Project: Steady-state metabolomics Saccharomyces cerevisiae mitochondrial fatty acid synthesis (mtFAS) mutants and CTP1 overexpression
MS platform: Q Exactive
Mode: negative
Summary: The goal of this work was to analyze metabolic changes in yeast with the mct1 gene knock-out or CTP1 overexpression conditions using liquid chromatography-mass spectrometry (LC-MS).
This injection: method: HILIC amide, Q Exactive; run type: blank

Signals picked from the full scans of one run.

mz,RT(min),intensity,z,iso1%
141.924,1.07,2.9e6,-,-
113.927,1.07,2.0e6,-,-
139.945,1.07,2.0e6,-,-
125.929,1.07,2.0e6,-,-
96.963,1.07,1.7e6,-,-
84.991,1.07,1.7e6,-,-
117.920,1.07,1.1e6,-,-
98.956,1.07,1.1e6,-,-
86.000,1.07,1.0e6,-,-
280.983,1.07,6.6e5,-,-
92.026,1.08,3.4e6,-,-
117.929,1.08,3.3e6,1,8
134.036,1.08,3.2e6,-,-
122.036,1.08,2.9e6,-,-
120.021,1.08,2.2e6,-,-
107.026,1.08,2.2e6,-,-
91.031,1.08,2.2e6,-,-
109.041,1.08,1.9e6,-,-
141.021,1.08,1.7e6,-,-
147.032,1.08,1.5e6,-,-
146.036,1.08,1.5e6,-,-
143.037,1.08,1.4e6,-,-
95.025,1.08,1.3e6,-,-
124.016,1.08,1.2e6,-,-
119.026,1.08,1.2e6,-,-
114.935,1.08,1.2e6,-,-
99.020,1.08,1.1e6,-,-
82.030,1.08,1.1e6,-,-
145.016,1.08,9.7e5,-,-
169.052,1.08,9.5e5,-,-
144.021,1.08,9.5e5,-,-
136.052,1.08,9.3e5,-,-
118.927,1.08,7.9e5,-,-
102.010,1.08,7.5e5,-,-
113.000,1.08,7.4e5,-,-
146.048,1.08,7.2e5,-,-
121.041,1.08,7.2e5,-,-
82.041,1.08,7.1e5,-,-
142.041,1.08,7.0e5,-,-
98.025,1.08,7.0e5,-,-
104.026,1.08,6.7e5,-,-
127.015,1.08,6.2e5,-,-
132.924,1.08,6.1e5,-,-
124.955,1.08,6.0e5,-,-
140.940,1.08,6.0e5,-,-
118.016,1.08,3.0e6,-,-
156.941,1.08,3.0e6,-,-
118.005,1.08,2.9e6,-,-
108.021,1.08,2.7e6,-,-
110.000,1.08,1.8e6,-,-
112.016,1.08,1.6e6,-,-
111.020,1.08,1.6e6,-,-
135.032,1.08,1.4e6,-,-
97.005,1.08,1.3e6,-,-
122.000,1.08,1.2e6,-,-
121.016,1.08,1.2e6,-,-
171.958,1.08,1.1e6,-,-
134.000,1.08,1.1e6,-,-
136.016,1.08,1.1e6,-,-
137.011,1.08,1.0e6,-,-
146.927,1.08,1.0e6,-,-
127.932,1.08,9.4e5,-,-
123.032,1.08,9.3e5,-,-
121.005,1.08,8.8e5,-,-
133.016,1.08,8.8e5,-,-
163.026,1.08,8.5e5,-,-
151.026,1.08,8.5e5,-,-
135.020,1.08,8.2e5,-,-
109.005,1.08,8.0e5,-,-
149.047,1.08,8.0e5,-,-
138.031,1.08,7.9e5,-,-
142.016,1.08,7.9e5,-,-
157.942,1.08,7.4e5,-,-
283.906,1.08,7.0e5,-,-
159.976,1.08,6.8e5,-,-
165.042,1.08,6.6e5,-,-
126.031,1.08,6.4e5,-,-
125.036,1.08,6.4e5,-,-
148.016,1.08,6.2e5,-,-
137.036,1.08,6.2e5,-,-
174.042,1.08,5.9e5,-,-
214.833,1.09,1.5e6,-,-
212.835,1.09,1.5e6,-,-
89.941,1.09,8.8e5,-,-
125.901,1.09,7.3e5,-,-
303.766,1.09,7.1e5,-,-
312.731,1.09,1.8e6,-,-
314.729,1.09,1.3e6,-,-
310.733,1.09,1.0e6,-,-
275.011,1.09,7.7e5,-,-
223.798,1.09,2.0e6,-,-
221.801,1.09,1.7e6,-,-
123.902,1.09,1.7e6,-,-
225.796,1.09,1.0e6,-,-
203.940,1.09,5.9e5,-,-
116.935,1.12,3.1e6,-,-
118.005,1.12,3.5e6,-,-
117.021,1.12,3.3e6,-,-
141.021,1.12,2.7e6,-,-
107.025,1.12,2.4e6,-,-
182.047,1.12,2.3e6,-,-
94.005,1.12,2.2e6,-,-
132.021,1.12,2.1e6,-,-
144.021,1.12,1.6e6,-,-
93.021,1.12,1.5e6,-,-
146.047,1.12,1.2e6,-,-
145.016,1.12,1.0e6,-,-
156.032,1.12,9.9e5,-,-
154.943,1.12,9.7e5,-,-
171.031,1.12,9.5e5,-,-
197.058,1.12,9.0e5,-,-
134.000,1.12,8.5e5,-,-
223.074,1.12,8.5e5,-,-
198.042,1.12,8.2e5,-,-
114.010,1.12,8.0e5,-,-
102.010,1.12,7.9e5,-,-
132.032,1.12,7.8e5,-,-
142.016,1.12,7.5e5,-,-
135.020,1.12,7.0e5,-,-
118.016,1.12,6.6e5,-,-
209.058,1.12,6.5e5,-,-
174.042,1.12,6.5e5,-,-
169.016,1.12,6.3e5,-,-
183.043,1.12,6.3e5,-,-
189.042,1.12,6.3e5,-,-
168.032,1.12,6.1e5,-,-
160.015,1.12,5.9e5,-,-
165.935,1.13,1.3e6,-,-
125.929,1.13,1.2e6,-,-
149.940,1.13,1.1e6,-,-
127.932,1.13,8.6e5,-,-
155.927,1.13,6.9e5,-,-
140.940,1.13,6.7e5,-,-
141.932,1.13,6.6e5,-,-
133.002,1.16,2.8e6,-,-
118.993,1.16,2.2e6,-,-
116.935,1.18,2.4e6,-,-
108.991,1.19,1.3e6,-,-
88.001,1.19,1.2e6,-,-
127.889,1.20,9.7e5,-,-
108.007,1.22,1.1e6,-,-
258.981,1.23,8.8e5,-,-
93.021,1.24,1.4e6,-,-
122.000,1.24,9.6e5,-,-
118.016,1.24,9.2e5,-,-
142.041,1.26,7.8e5,-,-
140.026,1.26,7.3e5,-,-
144.044,1.26,6.1e5,-,-
122.000,1.26,8.4e5,-,-
102.010,1.26,8.0e5,-,-
97.005,1.26,7.0e5,-,-
121.005,1.27,8.2e5,-,-
118.016,1.27,6.2e5,-,-
175.026,1.27,6.2e5,-,-
183.043,1.28,6.4e5,-,-
97.913,1.29,8.5e5,-,-
106.045,1.29,7.3e5,-,-
194.989,1.32,2.2e6,-,-
182.047,1.32,3.5e6,1,8
155.037,1.32,3.4e6,1,9
133.052,1.32,2.9e6,1,7
146.036,1.32,2.7e6,-,-
143.037,1.32,2.7e6,-,-
173.047,1.32,2.5e6,-,-
184.063,1.32,2.4e6,1,8
170.047,1.32,2.1e6,-,-
148.052,1.32,1.9e6,-,-
108.021,1.32,1.9e6,-,-
147.031,1.32,1.8e6,-,-
158.036,1.32,1.8e6,-,-
93.021,1.32,1.7e6,-,-
223.074,1.32,1.7e6,-,-
144.021,1.32,1.7e6,-,-
196.063,1.32,1.7e6,-,-
211.074,1.32,1.6e6,-,-
161.047,1.32,1.6e6,-,-
141.021,1.32,1.6e6,-,-
102.010,1.32,1.5e6,-,-
119.025,1.32,1.5e6,-,-
111.020,1.32,1.5e6,-,-
146.047,1.32,1.4e6,-,-
145.016,1.32,1.4e6,-,-
150.031,1.32,1.4e6,-,-
183.042,1.32,1.4e6,-,-
200.058,1.32,1.4e6,-,-
185.047,1.32,1.4e6,-,-
121.005,1.32,1.3e6,-,-
135.032,1.32,1.3e6,-,-
171.031,1.32,1.2e6,-,-
104.026,1.32,1.2e6,-,-
135.020,1.32,1.2e6,-,-
149.047,1.32,1.2e6,-,-
209.058,1.32,1.2e6,-,-
183.031,1.32,1.2e6,-,-
156.032,1.32,1.1e6,-,-
148.063,1.32,1.1e6,-,-
187.063,1.32,1.1e6,-,-
122.000,1.32,1.1e6,-,-
202.977,1.32,1.0e6,-,-
212.058,1.32,1.0e6,-,-
